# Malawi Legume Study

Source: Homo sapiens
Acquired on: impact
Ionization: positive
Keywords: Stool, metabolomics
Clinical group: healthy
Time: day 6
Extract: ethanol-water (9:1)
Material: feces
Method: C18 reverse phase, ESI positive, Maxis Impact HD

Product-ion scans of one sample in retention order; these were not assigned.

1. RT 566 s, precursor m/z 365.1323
365.1340: 100
320.8713: 5
291.1543: 6
252.8769: 4
237.0918: 4
226.9516: 11
184.8880: 5
158.9668: 6
95.0733: 5
90.9754: 10

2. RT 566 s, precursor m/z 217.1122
158.0742: 31
158.0309: 38
150.9435: 52
150.1044: 28
148.9267: 31
135.0020: 37
120.0880: 35
90.9757: 88
82.9414: 31
80.9496: 100

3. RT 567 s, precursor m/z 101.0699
101.0710: 100
83.0852: 10

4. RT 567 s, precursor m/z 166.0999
166.0976: 100
149.0808: 5
148.0835: 4
127.0528: 2
125.0852: 13
125.0739: 11
124.0868: 89
123.0848: 2
84.0462: 6
83.0638: 4

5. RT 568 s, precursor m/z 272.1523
272.1523: 100
270.2820: 27
231.1453: 18
230.1389: 35
229.1491: 9
213.1111: 12
189.1141: 10
149.0668: 21
148.0878: 20
111.0445: 8

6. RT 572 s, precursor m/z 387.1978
387.1978: 100
385.2559: 33
385.2150: 19
385.1863: 14
385.1526: 13
311.1200: 9
305.1815: 8
252.8722: 8
169.0359: 11
138.0636: 9

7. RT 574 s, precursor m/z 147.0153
133.9597: 14
130.0239: 3
124.9632: 4
123.9635: 100
122.9610: 5
121.9665: 8

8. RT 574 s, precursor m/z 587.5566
587.5497: 100
584.3954: 10
368.9540: 7
310.3123: 6
233.0308: 7
226.9534: 12
195.9714: 12
101.0738: 7
84.0876: 6
81.0287: 9

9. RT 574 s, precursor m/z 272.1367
270.3220: 13
270.2745: 54
255.1468: 17
254.1405: 15
230.1443: 100
217.0779: 15
214.1345: 14
212.0313: 21
148.0904: 27
134.9985: 14

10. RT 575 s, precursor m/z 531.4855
531.4876: 100
529.4940: 2
529.4307: 3
529.3646: 5
490.9946: 2
464.8268: 2
226.9500: 21
184.8900: 2
158.9637: 2
90.9762: 4

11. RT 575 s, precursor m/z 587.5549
587.5497: 100
585.4782: 5
585.4312: 6
584.7499: 5
331.9702: 6
323.9147: 5
263.9606: 5
256.0097: 6
235.9676: 5
158.9635: 7

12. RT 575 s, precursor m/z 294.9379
293.1372: 8
250.1432: 8
237.1150: 19
226.9494: 23
186.0269: 9
158.9644: 81
158.9411: 8
123.0848: 9
123.0427: 12
90.9767: 100

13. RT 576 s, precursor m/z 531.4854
531.4863: 100
529.5425: 2
529.2689: 2
326.9903: 1
259.0031: 1
226.9528: 11
213.9791: 1
210.0159: 1
195.9695: 2
90.9760: 3

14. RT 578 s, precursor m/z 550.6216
550.6258: 100
548.4991: 21
547.3442: 11
481.2181: 12
472.5362: 12
385.1883: 12
325.2113: 36
298.3447: 14
273.1726: 16
90.9754: 16

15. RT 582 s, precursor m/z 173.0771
173.0792: 100
131.0677: 4
130.0639: 14
129.0634: 4

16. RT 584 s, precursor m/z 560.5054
560.5093: 100
558.4627: 4
558.3926: 4
557.4133: 3
501.0036: 3
473.2795: 3
457.2792: 6
196.0576: 3
191.0178: 4
158.9608: 5

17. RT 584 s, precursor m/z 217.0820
177.0740: 18
148.9340: 13
147.9994: 14
147.0902: 20
135.0926: 18
115.9637: 12
90.9749: 79
87.9800: 15
80.9481: 100
79.0565: 15

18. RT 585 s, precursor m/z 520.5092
520.5040: 57
517.3805: 9
283.1220: 13
282.2851: 14
265.2755: 10
264.2700: 100
235.9586: 9
187.0009: 9
158.9609: 13
152.9669: 10

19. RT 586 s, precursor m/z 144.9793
144.9817: 19
131.9614: 12
123.9641: 3
121.9660: 100
103.9551: 2

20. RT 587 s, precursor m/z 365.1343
365.1372: 100
363.1776: 8
234.1347: 5
226.9499: 35
193.0825: 5
191.0148: 4
160.9718: 4
158.9632: 7
91.9769: 4
90.9771: 20

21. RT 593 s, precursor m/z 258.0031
190.0208: 41
189.0631: 11
155.9617: 13
147.0158: 25
134.0718: 9
105.0015: 8
104.0073: 18
90.9773: 100
88.0753: 12
87.9771: 12

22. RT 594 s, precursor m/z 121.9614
122.0961: 100
122.0737: 29
121.9665: 100

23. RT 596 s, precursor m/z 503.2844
503.2827: 100
501.3861: 9
501.3294: 12
501.1809: 9
457.2790: 11
371.1902: 8
301.0096: 10
276.0318: 8
195.9718: 8
101.0680: 12

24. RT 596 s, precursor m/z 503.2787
503.2838: 100
501.3802: 12
501.3378: 20
456.0840: 7
399.2312: 9
365.1487: 5
337.1199: 11
311.1453: 7
288.0237: 6
233.0149: 11

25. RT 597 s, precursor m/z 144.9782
131.9607: 14
123.9647: 5
121.9662: 100

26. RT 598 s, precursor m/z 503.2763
501.3478: 33
501.2762: 62
500.3097: 28
457.8608: 28
457.2744: 100
369.9961: 37
286.0060: 30
274.0601: 34
185.0336: 29
170.0331: 29

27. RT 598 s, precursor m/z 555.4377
555.4329: 100
553.8527: 29
553.3453: 95
553.2433: 31
534.5306: 25
355.2024: 21
327.2311: 36
283.1589: 23
226.9497: 29
87.0471: 24

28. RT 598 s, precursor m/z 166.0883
148.1264: 2
148.0854: 2
128.0327: 2
126.0771: 3
125.0820: 8
124.0874: 100
107.0651: 3
84.0466: 7
83.0618: 3
82.0318: 2

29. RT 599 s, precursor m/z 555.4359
555.4349: 100
553.8454: 18
553.3398: 29
553.2549: 12
327.2221: 33
294.9466: 8
274.1823: 10
273.1819: 12
101.0736: 7
87.0446: 15

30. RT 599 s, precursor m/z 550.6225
550.6276: 100
534.5263: 7
490.2064: 8
327.2281: 11
298.3485: 6
295.8987: 6
264.2661: 10
216.9196: 7
110.0755: 7
90.9726: 10
